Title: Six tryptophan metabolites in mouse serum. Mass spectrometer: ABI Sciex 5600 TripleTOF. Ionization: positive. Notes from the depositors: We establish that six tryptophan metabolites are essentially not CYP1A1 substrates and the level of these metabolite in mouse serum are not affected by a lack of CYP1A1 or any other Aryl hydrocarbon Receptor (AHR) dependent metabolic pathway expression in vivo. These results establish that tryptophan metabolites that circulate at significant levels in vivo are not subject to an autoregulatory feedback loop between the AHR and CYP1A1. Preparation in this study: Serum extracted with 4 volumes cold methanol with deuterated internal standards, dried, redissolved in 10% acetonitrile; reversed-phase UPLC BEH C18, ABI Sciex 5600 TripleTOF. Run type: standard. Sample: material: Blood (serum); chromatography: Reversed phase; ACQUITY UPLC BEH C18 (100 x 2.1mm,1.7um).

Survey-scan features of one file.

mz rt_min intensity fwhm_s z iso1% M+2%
339.161 13.86 1.5e3 41 - - -
436.772 13.86 1.1e3 54 - - -
800.609 13.90 4.5e3 18 - - -
747.613 13.90 3.6e3 26 - - -
778.571 13.90 3.5e3 49 - - -
808.032 13.90 2.6e3 13 - - -
720.592 13.90 2.6e3 23 - - -
822.634 13.90 2.2e3 10 - - -
810.083 13.90 2.1e3 13 - - -
661.310 13.90 2.0e3 39 - - -
793.064 13.90 1.4e3 16 - - -
434.263 13.90 1.3e3 10 - - -
921.258 13.90 1.3e3 13 - - -
850.056 13.90 1.0e3 21 - - -
786.600 13.94 9.1e5 355 - - -
834.599 13.94 2.0e5 163 1 58 23
812.614 13.94 9.0e4 355 1 43 -
816.062 13.94 4.7e3 26 - - -
799.603 13.94 3.1e3 23 - - -
745.555 13.94 2.9e3 44 - - -
826.558 13.94 2.8e3 41 - - -
816.630 13.94 2.8e3 21 - - -
827.567 13.94 2.6e3 67 2 90 -
773.622 13.94 2.4e3 31 - - -
813.557 13.94 2.3e3 10 - - -
803.054 13.94 2.1e3 21 - - -
843.981 13.94 1.8e3 23 - - -
736.582 13.94 1.8e3 26 - - -
784.105 13.99 5.0e3 18 - - -
799.665 13.99 3.7e3 39 - - -
337.167 13.99 3.2e3 85 - - -
820.611 13.99 2.9e3 41 - - -
851.565 13.99 2.8e3 13 - - -
768.582 13.99 2.5e3 23 - - -
895.001 13.99 2.3e3 98 - - -
770.583 13.99 2.1e3 21 - - -
83.996 13.99 1.9e3 233 - - -
817.559 13.99 1.8e3 16 - - -
434.768 13.99 1.8e3 31 - - -
385.165 13.99 1.6e3 28 - - -
755.569 13.99 1.1e3 36 - - -
407.753 13.99 1.1e3 23 - - -
421.764 14.03 6.1e3 202 - - -
814.559 14.03 4.5e3 70 2 118 -
758.562 14.03 3.3e3 13 - - -
796.754 14.03 3.1e3 26 - - -
802.058 14.03 2.3e3 18 2 85 -
446.760 14.03 2.1e3 36 - - -
748.582 14.03 1.7e3 44 - - -
788.712 14.03 1.1e3 18 - - -
787.603 14.07 1.5e6 21 1 17 -
794.732 14.07 6.3e3 78 - - -
838.561 14.07 2.7e3 57 2 121 -
752.556 14.07 2.4e3 44 - - -
819.590 14.07 2.2e3 31 - - -
871.873 14.07 2.1e3 49 - - -
828.565 14.07 2.0e3 36 - - -
748.607 14.07 1.9e3 39 - - -
126.961 14.07 1.7e3 49 - - -
798.631 14.07 1.5e3 18 - - -
435.767 14.07 1.4e3 13 - - -
817.066 14.07 1.1e3 28 - - -
872.556 14.12 1.5e3 36 - - -
217.104 14.12 1.2e3 18 - - -
785.654 14.16 3.5e3 67 - - -
858.598 14.16 3.3e3 23 - - -
805.572 14.16 3.1e3 28 - - -
809.085 14.16 3.0e3 18 - - -
838.550 14.16 2.3e3 31 2 141 -
820.578 14.16 1.8e3 23 - - -
827.575 14.16 1.8e3 23 - - -
810.019 14.16 1.4e3 26 - - -
797.618 14.20 5.3e3 34 - - -
776.557 14.20 3.2e3 31 - - -
744.556 14.20 2.9e3 36 - - -
795.574 14.20 1.6e3 44 1 80 -
826.602 14.20 1.4e3 23 - - -
790.610 14.25 6.1e3 98 1 27 -
768.550 14.25 4.5e3 18 - - -
826.549 14.25 3.9e3 21 - - -
888.523 14.25 2.5e3 34 - - -
445.764 14.25 2.3e3 28 - - -
400.273 14.25 1.6e3 18 - - -
838.620 14.29 6.2e3 80 - - -
870.822 14.29 4.5e3 65 - - -
769.559 14.29 4.0e3 39 - - -
794.606 14.29 3.7e3 8 - - -
313.145 14.29 3.0e3 8 - - -
920.208 14.29 2.7e3 39 - - -
876.564 14.29 2.2e3 44 - - -
813.552 14.29 1.8e3 23 - - -
496.340 14.29 1.6e3 13 - - -
921.261 14.29 1.5e3 54 - - -
793.563 14.29 1.5e3 34 1 53 -
397.186 14.29 1.4e3 13 - - -
759.569 14.29 1.3e3 28 - - -
833.080 14.29 1.2e3 47 - - -
399.251 14.33 2.3e4 13 - - -
421.231 14.33 1.3e4 8 - - -
795.741 14.33 4.4e3 85 - - -
